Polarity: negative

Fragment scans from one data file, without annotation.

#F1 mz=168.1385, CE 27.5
strong (>30%): 58.0285
medium (5-30%): 125.0234 168.1382
weak (<5%): 59.0320 69.0334 97.0284 125.0597 153.0142

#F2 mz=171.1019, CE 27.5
strong (>30%): 171.1018
medium (5-30%): 127.1119
weak (<5%): 123.0802 125.0963 153.0916

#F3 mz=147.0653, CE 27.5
strong (>30%): 59.0125 71.0125 71.0489 72.9919 75.0074 85.0284 87.0076 147.0652
medium (5-30%): 55.0174 57.0331 89.0232 99.0074 101.0595 103.0392 111.0076 115.0029 119.0491 129.0186
weak (<5%): 120.0440

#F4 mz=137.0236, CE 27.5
strong (>30%): 93.0334
medium (5-30%): 94.0368 137.0235
weak (<5%): 65.0383 108.0206

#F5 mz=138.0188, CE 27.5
strong (>30%): 108.0206 138.0187
weak (<5%): 69.9368 94.0367 109.0239 111.0076

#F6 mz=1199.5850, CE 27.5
strong (>30%): 1199.5844
medium (5-30%): 85.0282 99.0075 113.0233 125.0234
weak (<5%): 83.0126 85.9997 87.0075 87.0438 89.0232 95.0126 97.0283 101.0232 108.0205 115.0390 131.0339 143.0340 152.0106 157.0134 160.0157 161.0447 205.0710 287.0779 667.1671 693.2756 911.5004 937.5159 1181.5814

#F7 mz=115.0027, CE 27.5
strong (>30%): 71.0126 73.0395
medium (5-30%): 59.0126 71.0489 87.0077 115.0027
weak (<5%): 60.0216 65.0132 69.0333 72.0160 74.0236 89.0135

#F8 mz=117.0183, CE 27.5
strong (>30%): 73.0282
medium (5-30%): 99.0075 117.0182
weak (<5%): 74.0315

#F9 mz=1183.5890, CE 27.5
strong (>30%): 1183.5891
medium (5-30%): 85.0282 99.0076 113.0233 125.0234
weak (<5%): 83.0126 85.9997 87.0075 87.0439 89.0232 95.0126 97.0283 101.0232 115.0390 131.0339 143.0340 161.0447 163.0603 172.0520 185.0601 187.0761 201.0914 205.0713 215.0710 243.1020 465.3754 921.5226 1165.5833

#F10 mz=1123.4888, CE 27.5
strong (>30%): 78.9577 152.9949 245.0429 253.2170 481.2571
medium (5-30%): 147.0442 171.0055 482.2607 1105.5264 1123.5000
weak (<5%): 87.0075 96.9684 105.0337 119.0492 121.0287 145.0282 148.0516 150.9785 211.1338 217.0138 218.0216 227.0315 246.0460 254.2208 277.2172 1061.5294 1106.5266

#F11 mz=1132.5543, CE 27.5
strong (>30%): 1051.5479
medium (5-30%): 85.0283 95.0127 99.0076 123.0077 1052.5511
weak (<5%): 87.0075 97.0284 101.0233 113.0233 131.0340 143.0340 205.0710 1019.5226 1025.5775 1069.5515

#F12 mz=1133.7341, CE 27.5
strong (>30%): 253.0927 293.2122 327.2176
medium (5-30%): 171.1018 195.1383 211.1334 235.0820 275.2017 294.2155 529.3014 563.3068 603.4268
weak (<5%): 85.0282 87.0076 89.0232 101.0232 113.0232 116.9272 161.0450 183.1382 221.1169 223.1335 229.1440 291.1971 309.2070 328.2213 545.2972 839.5150

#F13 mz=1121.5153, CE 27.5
strong (>30%): 1121.5184
medium (5-30%): 147.0442 159.0441 172.0521 173.0600 201.0551 216.0786 297.1494 323.1649 341.1757 1033.5408 1077.5289 1103.5087
weak (<5%): 87.0076 137.0237 148.0522 161.0598 186.0674 187.0396 187.0753 189.0547 197.0600 215.0709 283.1339 311.1296 315.1588 1078.5327 1104.5088

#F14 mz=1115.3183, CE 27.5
strong (>30%): 313.0354 343.0822 685.1561
medium (5-30%): 285.0404 328.0587 419.0408 655.1100 686.1595
weak (<5%): 146.0368 147.0447 172.0519 201.0914 215.0711 218.0212 226.0271 242.0215 243.1019 270.0172 297.0407 298.0122 299.0560 312.0284 314.0393 327.0508 344.0854 429.1551 449.0882 1097.4122

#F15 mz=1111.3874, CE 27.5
strong (>30%): 313.0353 343.0820
medium (5-30%): 285.0404 328.0586 344.0853
weak (<5%): 101.0233 123.0806 163.1118 189.1278 207.1384 226.0264 242.0214 270.0169 297.0408 298.0119 299.0560 314.0382 327.0509 387.2019 429.2130 637.1768

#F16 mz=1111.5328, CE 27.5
strong (>30%): 88.9868 1021.5379
medium (5-30%): 1022.5391
weak (<5%): 85.0283 87.0075 97.0284 99.0076 113.0234 125.0233

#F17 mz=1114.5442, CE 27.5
strong (>30%): 1019.5219
medium (5-30%): 85.0282 95.0126 99.0076 113.0233 123.0077 1020.5244 1051.5480 1052.5507
weak (<5%): 83.0126 87.0075 87.0438 89.0230 101.0232 115.0388 125.0232 131.0340 141.0183 143.0340 205.0707 1001.5059 1082.5642

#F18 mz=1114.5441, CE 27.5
strong (>30%): 1051.5483
medium (5-30%): 85.0283 99.0077 1052.5508
weak (<5%): 87.0075 87.0438 89.0232 95.0126 96.9590 101.0234 111.0076 111.0437 113.0234 115.0390 131.0340 140.0105 143.0338 155.0340 205.0710

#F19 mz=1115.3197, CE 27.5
strong (>30%): 172.0521 187.0758 201.0914 215.0710 229.0865 243.1024 245.0816 313.0355 332.0901 343.0821 429.1553 685.1561
medium (5-30%): 147.0443 159.0442 173.0600 185.0600 186.0678 197.0601 200.0473 215.1065 218.0579 226.0995 231.0659 244.1098 285.0403 288.1002 328.0588 686.1594

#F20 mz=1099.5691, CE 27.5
strong (>30%): 1099.5692
medium (5-30%): 85.0282 87.0075 99.0076 113.0233
weak (<5%): 83.0125 85.9998 87.0439 89.0232 95.0127 101.0233 103.0387 115.0389 131.0340 134.0359 143.0341 147.0438 161.0449 163.0603 175.0388 193.0499 205.0708 297.0393 327.0876 447.1669 469.1361 805.2930 1081.5619

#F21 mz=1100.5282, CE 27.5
strong (>30%): 1019.5224
medium (5-30%): 85.0283 95.0126 99.0076 113.0233 123.0078 1020.5248 1037.5328
weak (<5%): 83.0126 87.0075 89.0231 97.0284 101.0233 115.0391 125.0233 131.0340 141.0184 143.0341 205.0710 1038.5363

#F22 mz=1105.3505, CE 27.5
strong (>30%): 189.0662 305.1143 323.1247 467.1670
medium (5-30%): 99.0440 101.0233 125.0234 160.0634 161.0447 161.0711 175.0869 203.0820 203.1181 229.0978 324.1278 343.0823 365.1351
weak (<5%): 89.0233 145.0763 185.1072 187.0871 190.0700 201.1030 277.1185 306.1174 313.0351 405.1667 468.1698

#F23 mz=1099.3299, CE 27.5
strong (>30%): 135.0442 301.1080
medium (5-30%): 91.0541 109.0284 121.0285 147.0442 179.0706 302.1114 505.1716
weak (<5%): 93.0334 136.0475 138.0312 149.0234 153.0549 164.0470 227.0706 254.0582 269.0818 271.0613 506.1746

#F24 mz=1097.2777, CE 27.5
strong (>30%): 313.0355 328.0585 343.0820 675.1561 735.1774 753.1880 1097.2777
medium (5-30%): 159.0442 225.0552 253.0504 270.0172 271.0610 285.0409 297.0403 301.1079 326.0792 327.0873 343.1197 353.1029 369.0977 397.0927 423.0723 459.1368 513.1036 573.1240 615.1354 645.1456 693.1663

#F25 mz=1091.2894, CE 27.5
strong (>30%): 271.0247 300.0274 741.1881
medium (5-30%): 87.0074 188.0470 217.0864 243.0297 255.0297 301.0334 349.0930 742.1918
weak (<5%): 146.0362 149.0597 151.0028 159.0442 163.0392 178.9975 185.0082 189.0547 199.0753 226.0264 227.0347 243.1021 254.0214 261.1133 272.0293 299.0197 349.0556

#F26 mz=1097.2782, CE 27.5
strong (>30%): 159.0443 313.0355 343.0823 397.0931 753.1884 1097.2760
medium (5-30%): 175.0393 225.0552 269.0456 270.0173 281.0456 285.0408 297.0405 297.0770 323.0559 325.0718 326.0789 327.0873 327.1244 328.0591 343.1196 353.1028 369.0978 371.1137 423.0724 441.0827 459.0938 735.1771

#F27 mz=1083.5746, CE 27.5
strong (>30%): 1051.5485
medium (5-30%): 75.0075 85.0282 87.0075 95.0127 99.0076 113.0233 123.0077 1021.5380 1052.5511 1083.5763
weak (<5%): 83.0125 85.9995 87.0438 89.0232 97.0282 101.0231 115.0391 125.0235 131.0340 143.0340 205.0713 439.3588 1019.5258 1033.5375

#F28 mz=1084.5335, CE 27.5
strong (>30%): 1021.5377
medium (5-30%): 85.0283 99.0076 125.0234 1022.5404
weak (<5%): 75.0075 83.0126 87.0075 89.0232 95.0127 97.0283 101.0232 113.0234 115.0390 131.0340 143.0340 205.0714 1003.5343

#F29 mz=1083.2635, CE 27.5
strong (>30%): 271.0248 299.0198 300.0273 1083.2610
medium (5-30%): 151.0028 178.9978 199.0394 227.0347 241.0141 243.0297 255.0298 270.0170 284.0325 285.0409 301.0345 313.0356 327.0141 343.0825 357.0615 643.1093 741.1895
weak (<5%): 107.0129 242.0214 245.0085 272.0294 298.0116 328.0574 739.1730

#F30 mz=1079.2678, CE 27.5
strong (>30%): 300.0274 313.0353 328.0586 343.0820 1079.2664
medium (5-30%): 159.0443 255.0297 270.0168 271.0245 277.0505 285.0406 295.0609 297.0768 301.0346 323.0567 327.1228 338.0792 351.0869 353.1030 397.0923 423.0717 513.1035 573.1241 595.1298 615.1354 675.1567 717.1671 735.1776
